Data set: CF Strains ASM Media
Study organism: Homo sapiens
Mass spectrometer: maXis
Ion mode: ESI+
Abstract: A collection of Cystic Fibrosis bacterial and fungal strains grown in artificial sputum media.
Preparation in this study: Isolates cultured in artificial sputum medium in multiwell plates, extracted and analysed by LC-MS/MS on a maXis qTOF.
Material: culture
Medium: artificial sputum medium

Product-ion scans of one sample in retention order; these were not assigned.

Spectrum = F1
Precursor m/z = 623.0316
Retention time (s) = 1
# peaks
125.9897=5
207.9487=5
245.9389=4
247.9288=7
248.9814=5
267.9408=4
269.9368=7
274.9335=9
288.9290=4
289.9365=7
290.9301=4
292.9220=4
311.9396=6
329.9550=4
331.9515=11
351.9575=11
352.9578=5
353.9532=5
373.9656=5
393.9703=28
395.9644=12
413.9751=19
415.9692=10
455.9885=19
457.9797=10
475.9895=13
477.9881=42
478.0379=5
478.9980=7
540.0067=96
541.0051=5
542.0186=4
558.0176=32
559.0168=9
560.0161=4
623.0319=100
$$$$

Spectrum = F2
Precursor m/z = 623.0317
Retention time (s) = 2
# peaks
125.9895=7
232.9178=5
248.9834=5
274.9360=5
288.9237=6
289.9401=6
290.9240=8
291.9312=8
309.9515=5
329.9508=6
331.9559=14
349.9623=5
351.9587=7
352.9446=5
353.9566=15
373.9662=6
391.9709=5
393.9703=24
395.9675=6
411.9825=6
413.9766=12
414.9750=5
415.9724=17
416.9557=7
455.9886=16
457.9803=8
475.9908=22
477.9884=38
478.9776=11
495.5549=5
540.0057=100
541.0090=13
558.0152=25
559.0184=10
621.2226=6
623.0317=97
$$$$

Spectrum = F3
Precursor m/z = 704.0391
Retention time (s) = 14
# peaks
122.9246=5
158.9639=15
159.9727=6
190.9116=9
207.0485=5
217.1620=6
218.9155=5
226.8186=5
226.9516=100
232.8934=8
234.8951=5
242.9249=8
258.8972=10
294.9365=12
317.0192=7
322.8909=5
362.9266=23
386.8336=6
390.8767=7
420.8965=6
430.9121=8
446.8762=4
476.7753=6
594.8432=9
644.0179=8
$$$$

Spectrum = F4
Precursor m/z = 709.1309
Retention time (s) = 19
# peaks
88.1116=16
112.8912=7
196.8784=4
256.8212=5
331.0771=5
349.9076=5
354.1146=3
354.9493=4
462.8996=5
466.6924=4
478.0054=3
540.0530=3
587.2065=5
611.0132=5
613.2588=4
622.0290=100
623.0319=31
624.0359=5
671.2932=4
$$$$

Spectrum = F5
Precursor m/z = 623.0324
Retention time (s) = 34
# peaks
188.0075=5
229.9801=4
248.9772=4
266.9244=5
267.9364=4
269.9352=6
274.9331=4
287.9484=6
289.9420=13
290.9297=4
329.9529=5
331.9536=4
333.9485=5
349.9598=4
351.9559=4
352.9508=4
353.9562=4
393.9695=21
395.9639=6
413.9732=16
415.9684=18
455.9885=19
457.9790=7
460.0860=4
475.9936=21
477.9890=40
493.9985=6
520.0022=5
540.0037=60
541.0058=10
542.0059=4
558.0135=33
559.0189=6
602.0308=4
620.6997=4
623.0317=100
$$$$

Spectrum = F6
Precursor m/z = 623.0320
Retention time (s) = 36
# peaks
125.9916=4
204.9725=4
212.9111=4
224.9770=4
247.9310=4
248.9121=3
266.9214=3
271.9373=4
287.9466=6
289.9445=4
291.9375=4
310.0225=4
311.9494=4
331.9526=7
332.9283=4
333.9515=4
351.9618=9
353.9552=7
373.9644=9
393.9716=18
396.9542=4
413.3022=4
413.9807=12
414.9629=5
415.9698=9
455.9882=14
457.9834=9
475.9916=22
477.9890=37
478.9837=6
479.9852=4
540.0053=81
541.0045=7
558.0167=30
559.0121=9
623.0314=100
$$$$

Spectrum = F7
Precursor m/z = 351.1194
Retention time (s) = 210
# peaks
47.0476=7
85.0392=9
87.0234=9
89.0206=7
91.0502=8
98.0592=9
114.0366=63
115.0354=7
115.0518=6
118.0628=7
119.0650=7
120.0793=8
122.0926=8
124.0620=7
130.0602=7
142.0306=11
144.0231=8
145.0482=6
145.0723=7
146.0552=6
149.0721=8
152.9534=6
159.0611=9
160.0410=100
162.2029=6
165.0636=9
202.1083=13
203.1155=7
205.0921=7
217.0328=8
217.1002=7
227.0413=6
242.1319=7
258.1646=7
318.1417=7
349.1760=8
$$$$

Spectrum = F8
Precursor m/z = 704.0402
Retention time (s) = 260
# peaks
108.0405=13
115.0350=10
129.0626=8
132.0997=8
145.0295=11
187.0678=11
199.1885=10
211.1404=13
223.0695=10
277.1554=9
288.1403=10
317.1327=8
326.1766=10
335.0837=8
351.1222=12
352.1137=8
398.1840=8
411.2602=13
439.2601=8
442.7208=9
460.1042=8
476.9927=8
522.9910=8
546.9072=11
547.1629=11
547.3257=9
552.7477=8
552.8552=9
568.8519=8
590.3248=9
611.0352=13
644.0103=100
644.0869=8
645.0133=29
646.0139=11
701.8539=8
$$$$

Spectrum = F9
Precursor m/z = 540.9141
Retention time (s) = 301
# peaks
125.0071=16
153.0030=30
154.0050=9
161.1312=9
182.0746=9
200.9530=9
202.9528=19
210.0665=27
213.9572=10
228.1240=10
234.9752=9
236.9448=9
272.1143=9
274.0285=13
277.9994=11
302.9810=10
352.9475=63
353.9576=10
354.7178=10
354.9470=100
361.0432=10
367.0244=10
370.8963=9
379.0294=59
379.0939=11
380.0412=13
381.0308=60
382.0295=17
383.1472=9
384.8378=10
415.9011=9
435.2314=9
445.9423=10
481.3040=10
538.9268=13
540.9120=22
$$$$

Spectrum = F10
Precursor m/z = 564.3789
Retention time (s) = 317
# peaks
123.1161=20
131.0027=25
139.9795=32
147.0784=16
149.0110=19
169.1002=30
181.0185=22
200.1149=30
221.0634=19
223.1461=16
226.1165=28
245.0326=17
246.8907=19
250.8043=25
265.0967=22
283.1135=19
287.0304=17
288.1563=23
318.8688=18
346.8765=18
347.1283=23
352.8922=17
368.4193=30
370.9993=30
372.2563=19
390.9765=27
410.8567=24
427.7899=18
429.9512=19
437.0784=17
438.7965=16
473.1871=22
480.7194=17
554.4956=20
562.7506=23
564.3779=100
$$$$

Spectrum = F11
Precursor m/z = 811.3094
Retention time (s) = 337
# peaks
141.0543=9
184.0716=9
213.1150=9
221.1644=7
246.9912=6
288.1502=7
342.9086=9
382.7042=5
388.6577=6
402.1244=7
409.1702=10
410.1598=8
422.0131=6
425.1361=100
425.2208=6
425.2971=8
425.9086=7
426.1413=43
427.1344=20
427.1906=6
428.1327=9
428.8151=6
429.7460=8
536.0226=9
555.0352=5
566.9945=7
581.0299=8
589.2913=5
617.0148=9
622.0518=6
641.3268=5
667.8541=6
675.8561=8
677.9766=5
733.9691=8
745.0999=6
$$$$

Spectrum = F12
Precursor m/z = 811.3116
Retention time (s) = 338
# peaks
151.0079=5
184.0678=6
191.0310=5
228.9900=5
233.0508=6
251.2681=4
318.9443=6
344.9845=4
374.9894=4
409.1754=5
410.1743=7
418.9603=4
425.1349=100
426.1413=17
427.1331=15
427.2157=5
451.7805=5
453.8025=5
517.3691=7
520.9701=5
558.8732=6
561.8708=6
566.7868=6
598.8951=5
629.0280=6
631.7681=5
638.8027=5
640.9047=4
643.9378=6
644.0236=4
651.7145=6
664.8580=5
687.3679=5
702.9552=6
720.8345=4
808.4078=5
$$$$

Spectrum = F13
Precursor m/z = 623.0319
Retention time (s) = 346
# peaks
125.9911=7
206.9639=6
227.9846=5
250.9147=6
260.9863=4
264.2593=7
267.9408=5
269.9371=7
287.9468=5
290.9250=8
291.9412=6
329.9626=7
331.9493=7
336.9411=5
351.2630=4
351.9582=8
352.9438=7
391.9679=5
393.9681=25
395.9677=5
413.9779=12
415.9664=8
416.9604=6
455.9864=19
457.9865=7
475.9937=13
477.9897=28
478.9967=9
521.0006=6
540.0037=77
541.0087=13
558.0153=28
593.3800=5
619.4141=5
621.4187=7
623.0308=100
$$$$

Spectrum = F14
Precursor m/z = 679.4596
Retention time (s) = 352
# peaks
117.0875=11
132.9875=8
137.0924=9
168.9789=8
204.9271=10
234.1806=10
246.9848=9
259.1239=8
276.1498=9
282.9399=10
295.8335=10
302.9534=14
334.0033=13
356.0258=9
361.1490=8
373.1778=8
393.0905=8
444.9397=8
446.6815=10
485.1671=7
489.0016=9
492.7321=8
508.9967=9
525.6576=9
528.1033=9
540.0199=9
547.1249=10
573.2547=10
621.3425=12
622.0276=18
629.5454=9
651.1755=8
664.6005=9
672.8305=8
676.4862=11
679.4589=100
$$$$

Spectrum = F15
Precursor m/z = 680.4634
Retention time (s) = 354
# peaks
144.0662=43
192.9120=47
224.9706=52
243.0549=34
260.9031=32
275.1599=33
283.0037=28
308.2846=31
323.3792=42
395.9258=37
408.1783=41
409.1669=30
415.2613=34
422.7361=27
463.8381=32
463.9494=49
464.7633=40
481.9633=35
490.9910=35
494.9500=48
498.3835=50
503.0006=43
509.1495=34
509.7194=27
512.0513=36
545.0117=27
564.8663=29
580.9149=34
612.0179=36
618.9568=28
623.0658=39
651.6123=41
663.5969=33
677.0555=34
677.7850=32
680.4659=100
$$$$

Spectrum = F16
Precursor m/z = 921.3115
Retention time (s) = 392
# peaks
131.0028=17
180.1425=10
211.2009=16
252.2680=11
265.2492=11
282.2778=100
283.2042=14
283.2801=23
300.2883=32
301.2912=15
302.1858=11
305.8877=16
313.2782=22
322.2647=13
323.2754=14
335.1633=10
448.2720=13
456.2144=15
462.7895=12
462.8665=12
525.0972=11
535.2769=10
552.9059=10
566.9799=16
570.2222=11
611.0884=13
622.0266=12
645.0015=10
717.0276=10
742.2966=13
769.4694=10
801.2217=13
843.0265=12
866.3596=11
879.0442=12
880.5242=12
$$$$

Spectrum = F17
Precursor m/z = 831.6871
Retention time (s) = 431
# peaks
146.0462=10
149.1350=11
149.9591=7
184.0718=100
184.1031=10
185.0778=10
222.0847=9
229.1130=7
245.1140=6
249.0386=7
323.2076=7
333.3607=7
343.2067=10
352.3745=7
364.9977=7
368.9008=11
383.2798=8
395.1588=7
457.1747=6
495.7508=8
498.9960=9
525.8129=8
558.2712=7
562.1434=7
603.5347=7
609.1492=8
631.6174=7
649.6498=7
689.6584=16
690.6409=14
691.6474=6
707.1929=10
716.9960=6
774.6010=7
789.9910=7
829.1055=9
$$$$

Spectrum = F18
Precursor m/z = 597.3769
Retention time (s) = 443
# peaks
84.0779=6
107.0900=6
115.0755=8
217.0449=6
226.0812=6
227.0836=7
228.1783=6
245.0892=9
251.2269=6
261.0316=6
265.1588=8
270.3405=5
278.9917=6
301.1437=24
302.1475=7
316.1350=7
319.2232=100
319.2709=6
320.1381=5
320.2263=23
320.2626=8
322.2828=5
334.8798=6
336.1907=5
341.2076=12
349.9534=6
385.1972=6
409.1469=8
411.2809=6
438.1523=7
478.2480=6
507.1691=5
539.1755=6
576.4153=7
595.3782=36
595.8677=7
$$$$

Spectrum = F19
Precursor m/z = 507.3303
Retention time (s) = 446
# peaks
124.0180=10
136.0524=13
150.0275=13
153.1285=21
162.0666=20
200.1352=14
201.1602=8
217.0773=13
222.8737=10
243.2877=14
251.2302=11
259.1180=8
261.9062=12
263.0978=11
283.2348=11
285.1886=11
313.2049=8
336.3295=15
341.1883=14
341.3132=13
342.2981=9
355.2317=9
370.3077=12
374.9085=10
380.9915=17
399.2240=13
421.2141=30
430.2452=13
447.1152=13
451.2820=10
467.9191=10
471.0159=9
474.9241=8
505.3562=8
505.3826=11
507.3285=100
$$$$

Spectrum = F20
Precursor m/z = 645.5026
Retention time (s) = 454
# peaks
54.9625=3
113.1283=3
172.1178=4
179.8867=4
183.9460=3
191.8947=4
195.8166=4
197.1178=4
206.2101=4
229.1404=3
257.1505=4
264.2599=5
286.0150=3
287.1996=3
309.0777=3
323.2558=4
324.2596=4
337.2086=3
341.2323=3
345.1410=4
345.2375=100
345.3082=6
346.2430=18
347.2609=11
348.1375=3
348.2574=4
361.2192=3
383.1830=4
386.2555=3
410.2014=3
441.1913=4
460.4070=3
463.3121=3
481.2570=4
525.3213=3
583.4287=4
$$$$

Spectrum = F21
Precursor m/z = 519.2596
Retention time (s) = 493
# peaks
113.0162=6
164.9285=6
193.0887=5
208.1155=10
294.2562=7
301.9511=5
307.1093=18
308.1082=8
319.1286=6
321.3484=7
331.1505=6
336.3255=6
345.2411=8
351.2561=6
363.1706=5
363.2529=8
364.1741=6
365.1649=5
368.3552=8
371.1609=5
371.6973=8
377.3602=6
379.2780=6
385.2868=6
397.1609=6
404.2879=5
405.3518=6
411.8534=9
420.2344=11
446.2829=5
455.6799=7
467.3211=6
475.3397=6
503.3618=8
517.3732=9
519.2584=100
$$$$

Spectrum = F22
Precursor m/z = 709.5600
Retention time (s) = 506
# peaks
147.9720=5
165.9231=3
167.9856=5
174.1474=5
184.0780=4
198.8575=3
274.0004=4
286.2905=4
293.2102=3
296.8946=3
304.2526=3
305.3597=5
321.1453=3
325.4058=6
330.1456=5
352.7255=3
353.2665=100
354.2665=21
354.3231=3
354.4188=3
355.2775=3
379.2806=74
380.2838=38
380.3415=4
381.2947=3
381.9501=5
383.7510=3
455.3108=3
457.2301=3
565.4902=3
566.5543=3
568.5529=4
620.3474=4
687.4454=3
690.4874=4
707.3160=4
$$$$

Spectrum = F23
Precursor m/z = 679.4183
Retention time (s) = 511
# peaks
79.9858=12
124.1221=11
125.0429=10
138.1233=19
169.0413=20
184.0746=32
187.8353=10
204.0858=10
207.1217=12
270.1642=15
276.2924=16
291.0123=10
310.2053=14
311.1502=17
319.1751=11
321.2439=11
322.1617=11
324.1998=13
325.2104=16
334.3055=11
337.2050=10
350.2958=11
354.1385=10
379.2768=23
389.4344=13
415.4724=11
440.3316=13
561.3244=10
576.4682=15
583.2032=13
623.1238=10
650.6188=13
677.4009=17
677.4421=12
677.6512=13
679.4182=100
$$$$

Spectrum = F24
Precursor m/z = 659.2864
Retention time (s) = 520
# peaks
114.0647=7
138.0508=6
179.1036=6
198.9191=5
205.1265=6
249.1076=8
253.0576=6
296.1210=7
299.1080=6
313.1553=7
317.0934=7
325.2731=10
332.8710=7
333.2773=6
337.2010=6
340.3622=6
341.2063=6
382.2220=7
393.1382=9
394.0926=6
407.3353=9
410.2251=6
429.3298=9
481.3656=6
525.1738=6
555.2178=8
582.2955=6
583.2540=6
594.2043=8
620.2533=6
637.2951=6
638.2923=5
638.3851=7
639.3069=6
641.3620=6
659.2876=100
$$$$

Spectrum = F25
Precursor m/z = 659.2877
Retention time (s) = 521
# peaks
118.0565=7
122.0247=6
150.0493=5
179.1089=7
205.1893=5
211.1405=8
265.2689=7
293.0980=6
309.0391=6
314.9097=5
330.9806=7
345.2686=6
350.3514=6
391.1656=5
394.0887=6
398.2591=5
416.1774=7
446.2158=6
455.6673=7
503.4066=7
506.2204=6
529.3792=6
535.4200=6
547.3905=5
581.2361=7
583.2462=12
596.0715=5
599.2742=6
600.9396=5
604.5463=6
604.6024=5
631.3230=7
638.2949=6
639.3135=9
657.7059=6
659.2871=100
$$$$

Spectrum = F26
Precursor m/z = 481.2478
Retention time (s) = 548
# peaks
85.0119=11
98.1036=8
167.9677=8
169.0489=9
175.1116=8
183.0600=8
196.0948=7
205.0213=8
214.1262=10
219.0881=9
221.1083=8
228.1843=8
255.1237=7
255.2328=12
263.2363=8
275.0808=28
287.9681=7
291.2428=7
299.9682=7
313.2785=7
326.1306=8
347.2032=11
356.3076=10
361.1948=7
368.6606=8
369.2868=7
410.1971=10
425.1965=8
426.1788=14
437.2499=9
439.3224=8
441.2943=16
441.3372=9
479.0788=9
479.4095=7
481.2466=100
$$$$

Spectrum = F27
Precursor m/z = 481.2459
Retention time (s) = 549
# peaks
126.0539=7
137.0924=8
137.1343=6
149.0233=5
155.0083=10
201.1683=7
213.1186=5
221.1317=6
221.1938=7
226.1856=8
236.0461=5
240.2273=6
252.1318=7
271.0336=6
275.0805=6
276.1036=9
291.1136=8
292.1252=9
295.2662=5
341.2281=7
371.1645=6
397.3152=6
406.2045=6
415.2651=7
423.4106=7
425.1836=12
426.1638=6
426.1925=6
439.2845=7
440.2725=8
440.3309=8
441.2977=14
442.2963=8
459.2927=7
461.2427=6
481.2473=100
$$$$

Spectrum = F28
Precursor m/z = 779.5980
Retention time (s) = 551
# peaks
138.0483=7
144.0756=7
146.9797=6
165.9229=7
184.0732=18
185.0798=7
196.8635=7
203.1297=6
204.0863=9
231.1061=7
233.1747=6
238.1213=8
253.9467=6
316.2441=6
351.2556=7
368.3433=7
379.3047=7
381.2960=27
382.2945=10
383.2094=7
384.3293=6
417.3821=6
419.3099=7
420.3725=9
421.2914=100
422.2949=33
423.3005=10
424.4327=8
425.1547=7
459.2637=7
467.3807=7
548.3576=7
577.5138=11
662.6543=7
682.5852=6
683.6000=10
$$$$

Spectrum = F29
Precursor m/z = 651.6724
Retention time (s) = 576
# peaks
109.0987=7
140.9574=7
155.1023=9
200.9399=8
211.1951=8
223.1180=11
235.2435=6
250.1911=6
252.2663=11
264.2662=32
266.2765=6
282.2808=20
282.3283=7
283.2845=6
287.1385=6
297.2061=7
311.2970=11
312.3043=14
326.3400=100
327.3472=10
328.3598=8
341.2868=6
343.1108=7
368.3982=8
371.1950=8
475.3696=6
482.3339=8
504.3833=8
515.3625=10
562.3741=6
614.6331=6
633.6370=8
634.6382=6
648.4410=9
649.4167=10
649.4676=6
$$$$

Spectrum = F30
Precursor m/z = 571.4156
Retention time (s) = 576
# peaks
87.0455=12
107.0898=14
111.0404=12
116.0155=10
125.0538=12
144.0780=12
150.1343=9
175.0614=12
187.0892=11
195.1159=9
284.2656=9
311.3214=14
312.2928=19
313.3309=12
349.1910=13
357.3210=10
382.9644=10
387.2439=12
389.1317=9
403.2060=9
413.2177=12
427.3957=12
431.1396=13
435.3435=11
439.3094=11
445.1961=10
477.1743=14
511.1696=10
543.2869=12
551.2664=10
562.9965=10
567.7895=12
568.5629=10
569.3882=16
569.5728=24
571.4108=100
$$$$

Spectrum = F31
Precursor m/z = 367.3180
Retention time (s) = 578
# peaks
99.0431=67
123.0326=86
123.1142=53
131.0826=93
164.9643=54
183.1838=66
184.0916=100
186.1092=99
189.1754=89
201.1629=61
203.0734=76
203.1527=34
204.0888=64
209.1263=69
212.0138=41
219.1411=76
243.0024=81
256.2639=61
259.2426=73
272.1544=76
281.0409=84
283.2681=73
292.1663=59
295.1470=50
323.1543=63
324.3275=51
326.3462=93
327.3345=59
327.6510=41
350.2994=47
365.1005=70
367.3168=100
$$$$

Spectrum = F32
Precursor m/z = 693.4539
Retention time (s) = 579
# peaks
99.0807=13
117.0899=8
123.1186=8
125.1296=11
163.1134=8
200.1239=8
203.1272=8
211.0881=8
219.1705=11
239.2267=8
245.1329=8
249.1078=8
278.0397=8
294.1234=8
329.2386=13
353.2598=9
360.2510=8
367.3207=11
368.2333=8
368.3249=8
430.3357=8
437.2203=12
438.2107=11
439.2184=11
468.0307=9
503.5138=8
505.3458=34
506.3554=13
508.3652=9
551.4979=33
552.5062=12
553.5117=10
593.3812=8
643.1761=8
691.5110=40
693.4531=100
$$$$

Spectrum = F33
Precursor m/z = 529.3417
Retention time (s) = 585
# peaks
91.0542=15
127.0717=15
129.0535=12
129.0716=11
133.1000=12
138.0228=12
156.9998=15
173.0972=14
183.0762=11
183.1004=16
184.8908=11
190.9034=16
205.1523=15
211.0192=12
212.0543=13
274.0861=12
282.0482=12
283.2603=28
284.2560=12
305.0930=18
336.1798=11
343.1444=13
345.2244=14
361.1538=23
385.1778=13
399.3232=14
415.4924=11
417.2191=100
418.2354=22
429.3960=12
465.4109=13
484.3625=12
492.3577=11
498.4193=14
527.2593=12
527.3824=11
$$$$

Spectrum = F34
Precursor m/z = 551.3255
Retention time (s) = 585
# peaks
87.0697=6
109.1030=4
115.0754=4
121.0954=3
145.0965=3
177.0715=3
199.1263=7
205.1237=4
208.1671=3
223.0871=4
231.1758=4
239.1318=3
253.2727=3
264.2725=7
291.1138=3
295.1127=3
297.2818=4
298.3452=3
300.1196=3
309.2802=3
320.2660=4
328.2664=3
338.3518=3
382.2998=4
430.0839=3
444.3239=4
458.7999=4
464.9476=4
489.3801=3
493.2798=3
495.4278=3
528.2957=3
532.5336=4
534.4774=3
534.5417=3
551.3252=100
$$$$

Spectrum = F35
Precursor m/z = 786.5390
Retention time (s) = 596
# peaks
87.0456=11
88.0481=13
117.0908=23
139.1062=10
157.1118=14
175.1305=32
184.0052=14
184.0712=100
184.1400=10
185.0704=21
186.1229=12
186.8773=14
215.1428=38
221.0875=10
233.1783=18
235.0151=12
244.1650=20
255.1607=24
273.1915=18
274.1913=11
275.1764=11
302.2344=12
407.9053=11
429.2804=11
447.2955=25
563.3555=11
647.5439=10
663.4792=10
663.6328=10
719.4788=10
724.4832=11
750.6232=10
782.3076=14
784.0742=11
784.5812=12
786.5403=19
$$$$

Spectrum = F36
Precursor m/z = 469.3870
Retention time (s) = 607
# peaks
83.0457=7
102.0850=9
126.0897=11
137.0971=12
160.0456=13
184.9285=9
196.1141=10
213.2426=11
239.1994=10
253.1525=8
259.7804=13
270.2423=10
278.8256=8
283.1742=12
284.0681=14
313.1904=11
328.3240=9
335.2217=8
368.3513=10
369.3668=14
370.3608=10
371.1532=12
381.0337=9
413.2584=9
423.3371=11
425.2944=10
427.2563=10
428.0620=8
433.3055=8
434.1749=9
440.2977=16
447.2282=13
457.0728=9
466.4276=8
467.3272=12
469.3880=100
$$$$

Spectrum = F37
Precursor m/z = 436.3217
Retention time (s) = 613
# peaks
84.0779=6
112.0862=4
143.0659=4
150.1564=3
156.1813=5
162.9966=6
164.9873=4
175.0353=5
184.8881=4
197.1931=4
198.0062=3
203.0280=5
207.1473=3
231.0732=5
268.0867=4
284.2894=3
289.7249=6
308.9203=3
312.9338=3
352.2218=4
369.3403=4
380.2543=8
383.2022=4
383.2333=6
387.2717=3
391.1818=5
419.3019=3
420.2916=3
420.3446=3
433.5292=3
434.2290=4
434.3367=4
434.3740=4
436.3196=100
$$$$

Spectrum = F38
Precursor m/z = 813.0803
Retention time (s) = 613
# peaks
51.9025=17
87.0423=24
99.0827=19
115.0755=19
115.1096=20
117.0872=72
131.0303=21
141.1606=20
157.1068=19
174.1160=17
177.1165=18
184.0722=100
185.0746=21
203.1255=25
215.1446=31
233.1741=39
233.2054=18
234.1790=18
259.1594=18
271.7118=17
282.6895=18
291.2099=19
293.2206=23
302.7082=19
313.2011=17
314.9732=16
332.2223=17
371.2400=18
483.2736=17
561.3551=30
657.4816=17
695.5743=17
790.6788=16
794.6900=18
795.6705=17
810.6022=55
$$$$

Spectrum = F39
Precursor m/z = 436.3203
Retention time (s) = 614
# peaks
95.0464=5
123.1164=7
160.9650=7
167.9987=6
175.1143=4
177.1007=3
184.8963=5
197.0173=4
198.0063=5
200.9910=4
204.1627=4
205.0755=3
214.1757=6
214.9969=5
220.2166=4
228.9989=4
251.1483=3
273.1588=5
279.1546=3
301.1436=3
324.2130=6
329.1569=5
343.8629=4
351.2079=3
366.2828=3
368.4241=5
371.1458=5
371.1727=4
379.2705=3
380.2550=5
381.2436=4
393.2843=4
420.2979=5
420.3326=5
421.2827=3
436.3209=100
$$$$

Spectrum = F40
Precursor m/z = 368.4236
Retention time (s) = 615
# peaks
91.0542=13
139.1063=9
140.0151=7
145.1013=8
170.0507=9
183.1838=8
184.0700=4
186.1743=10
311.2868=6
324.2666=8
324.3330=10
325.1586=4
325.3271=9
349.3216=10
350.2581=10
351.2823=7
366.3779=7
368.4256=100
$$$$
